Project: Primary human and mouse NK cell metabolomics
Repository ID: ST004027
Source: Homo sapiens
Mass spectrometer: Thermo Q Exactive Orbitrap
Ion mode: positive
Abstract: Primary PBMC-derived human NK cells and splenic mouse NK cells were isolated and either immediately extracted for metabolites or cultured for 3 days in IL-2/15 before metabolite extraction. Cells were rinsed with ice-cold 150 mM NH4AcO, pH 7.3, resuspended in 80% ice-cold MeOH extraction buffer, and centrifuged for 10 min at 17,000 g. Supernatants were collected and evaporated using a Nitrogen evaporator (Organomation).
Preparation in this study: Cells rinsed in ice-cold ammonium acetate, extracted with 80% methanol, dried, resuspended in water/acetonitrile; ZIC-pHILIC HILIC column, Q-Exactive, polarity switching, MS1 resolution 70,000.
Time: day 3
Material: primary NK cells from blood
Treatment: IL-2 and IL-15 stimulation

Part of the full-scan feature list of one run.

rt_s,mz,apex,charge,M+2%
386,230.063,1.3e4,-,-
386,376.258,1.0e4,-,-
389,130.159,6.6e4,-,-
389,182.085,3.2e4,-,-
389,181.008,2.8e4,-,-
389,252.144,2.2e4,-,-
389,234.185,1.6e4,-,-
389,187.126,1.5e4,-,-
389,298.095,1.3e4,-,-
389,220.133,1.1e4,-,-
392,124.087,1.2e5,-,-
392,98.985,8.2e4,-,-
392,291.021,7.4e4,-,-
392,381.168,7.2e4,-,-
392,392.132,6.1e4,-,-
392,190.064,5.4e4,-,-
392,304.100,5.0e4,-,-
392,102.128,4.7e4,-,-
392,235.092,4.6e4,-,-
392,309.041,4.1e4,-,-
392,260.124,2.8e4,-,-
392,231.064,2.5e4,-,-
392,292.035,2.4e4,-,-
392,279.118,2.2e4,-,-
392,221.042,1.7e4,-,-
392,384.019,1.4e4,-,-
392,187.107,1.4e4,-,-
395,111.044,1.2e5,-,-
395,389.133,1.2e5,-,-
395,174.076,1.2e5,-,-
395,259.092,9.7e4,-,-
395,88.076,9.3e4,-,-
395,218.042,9.2e4,-,-
395,186.076,7.7e4,-,-
395,202.057,5.6e4,-,-
395,83.050,5.2e4,-,-
395,287.059,4.7e4,-,-
395,228.065,4.2e4,-,-
395,112.076,4.0e4,-,-
395,149.128,3.9e4,-,-
395,173.092,3.8e4,-,-
395,388.136,3.8e4,-,-
395,305.045,3.3e4,-,-
395,304.086,3.3e4,-,-
395,209.083,3.3e4,-,-
395,127.050,3.3e4,-,-
395,117.066,2.7e4,-,-
395,367.151,2.7e4,-,-
395,359.315,2.3e4,-,-
395,172.060,1.7e4,-,-
395,127.075,1.4e4,-,-
395,189.087,1.2e4,-,-
395,197.153,1.2e4,-,-
395,171.138,1.1e4,-,-
395,153.127,9.7e3,-,-
398,158.154,1.2e5,-,-
398,98.060,9.4e4,-,-
398,283.063,9.0e4,-,-
398,81.034,8.2e4,-,-
398,212.108,6.6e4,-,-
398,284.133,5.3e4,-,-
398,205.086,5.1e4,-,-
398,192.050,4.9e4,-,-
398,87.045,4.8e4,-,-
398,174.040,4.8e4,-,-
398,222.097,4.7e4,-,-
398,275.134,4.7e4,-,-
398,162.083,4.2e4,-,-
398,103.039,4.2e4,-,-
398,142.035,3.6e4,-,-
398,180.094,3.3e4,-,-
398,544.161,3.2e4,-,-
398,117.055,2.7e4,-,-
398,138.055,2.4e4,-,-
398,82.945,2.1e4,-,-
398,324.128,1.9e4,-,-
398,262.128,1.7e4,-,-
398,238.032,1.7e4,-,-
398,163.073,1.6e4,-,-
398,140.070,1.5e4,-,-
398,139.112,1.4e4,-,-
398,208.045,1.4e4,-,-
398,180.102,1.4e4,-,-
398,169.086,1.3e4,-,-
398,143.028,1.2e4,-,-
398,135.117,1.2e4,-,-
398,396.167,1.2e4,-,-
398,113.071,1.1e4,-,-
402,711.068,1.3e5,-,-
402,446.053,1.1e5,-,-
402,91.039,9.2e4,-,-
402,192.086,9.0e4,-,-
402,96.045,8.8e4,-,-
402,342.043,8.3e4,-,-
402,204.086,7.8e4,-,-
402,241.103,5.7e4,-,-
402,114.055,5.7e4,-,-
402,80.948,5.6e4,-,-
402,301.074,5.2e4,-,-
402,108.045,4.9e4,-,-
402,260.027,3.7e4,-,-
402,152.057,2.7e4,-,-
402,241.129,2.6e4,-,-
402,168.065,2.5e4,-,-
402,181.084,2.1e4,-,-
402,115.958,2.1e4,-,-
402,112.116,2.0e4,-,-
402,308.144,1.8e4,-,-
402,148.060,1.7e4,-,-
402,123.080,1.5e4,-,-
402,139.075,1.3e4,-,-
402,141.091,1.1e4,-,-
405,382.131,1.2e5,-,-
405,307.025,1.2e5,-,-
405,342.138,1.0e5,-,-
405,202.078,7.4e4,-,-
405,202.058,7.1e4,-,-
405,543.493,4.5e4,3,-
405,306.029,2.7e4,-,-
405,100.040,2.6e4,-,-
405,212.075,2.4e4,-,-
405,124.039,2.1e4,-,-
405,137.046,1.2e4,-,-
405,127.112,1.1e4,-,-
408,810.130,9.4e4,-,-
408,191.102,5.1e4,-,-
408,544.494,2.5e4,-,-
408,171.109,1.3e4,-,-
411,188.092,1.3e5,-,-
411,368.135,1.2e5,-,-
411,88.076,1.2e5,-,-
411,250.050,1.1e5,-,-
411,389.120,9.9e4,-,-
411,281.029,8.8e4,-,-
411,174.087,5.6e4,-,-
411,206.102,5.3e4,-,-
411,158.030,4.8e4,-,-
411,579.149,4.6e4,-,-
411,300.118,4.1e4,-,-
411,367.139,2.5e4,-,-
411,170.081,2.3e4,-,-
411,176.092,1.8e4,-,-
411,262.077,1.6e4,-,-
414,247.139,1.2e5,-,-
414,383.115,9.7e4,-,-
414,407.075,8.9e4,-,-
414,386.145,8.9e4,-,-
414,759.212,6.1e4,-,-
414,247.061,2.7e4,-,-
417,602.188,9.7e4,-,-
417,82.052,7.1e4,-,-
417,98.982,6.0e4,-,-
417,139.050,4.3e4,-,-
417,124.024,3.6e4,-,-
417,144.982,2.6e4,-,-
421,491.179,1.2e5,-,-
421,156.085,1.2e5,-,-
421,111.055,9.0e4,-,-
421,110.068,9.0e4,-,-
421,238.563,8.9e4,-,-
421,156.088,6.5e4,-,-
421,469.197,6.5e4,-,-
421,312.115,6.4e4,-,-
421,143.019,6.3e4,-,-
421,219.134,5.2e4,-,-
421,138.066,5.0e4,-,-
421,156.065,4.4e4,-,-
421,367.065,4.2e4,-,-
421,319.705,3.5e4,-,-
421,254.088,3.2e4,-,-
423,277.082,9.0e4,-,-
423,258.083,7.7e4,-,-
423,427.388,6.3e4,-,-
423,219.026,4.1e4,-,-
423,878.485,3.6e4,-,-
423,98.981,3.5e4,-,-
423,161.092,3.5e4,-,-
423,107.086,1.9e4,-,-
426,98.983,1.3e5,-,-
426,71.073,9.9e4,-,-
426,458.166,8.8e4,-,-
426,397.645,7.9e4,-,-
426,283.109,7.8e4,-,-
426,292.155,7.4e4,-,-
426,91.052,7.3e4,-,-
426,488.234,6.7e4,-,-
426,166.062,5.8e4,-,-
426,336.086,5.4e4,-,-
426,361.086,4.9e4,-,-
426,71.072,4.5e4,-,-
426,547.201,3.3e4,-,-
429,208.060,8.1e4,-,-
429,133.074,5.7e4,-,-
429,238.070,4.2e4,-,-
429,114.066,3.3e4,-,-
429,124.994,3.0e4,-,-
433,217.129,6.3e4,-,-
433,86.097,6.1e4,-,-
433,127.019,5.8e4,-,-
436,172.096,4.3e4,-,-
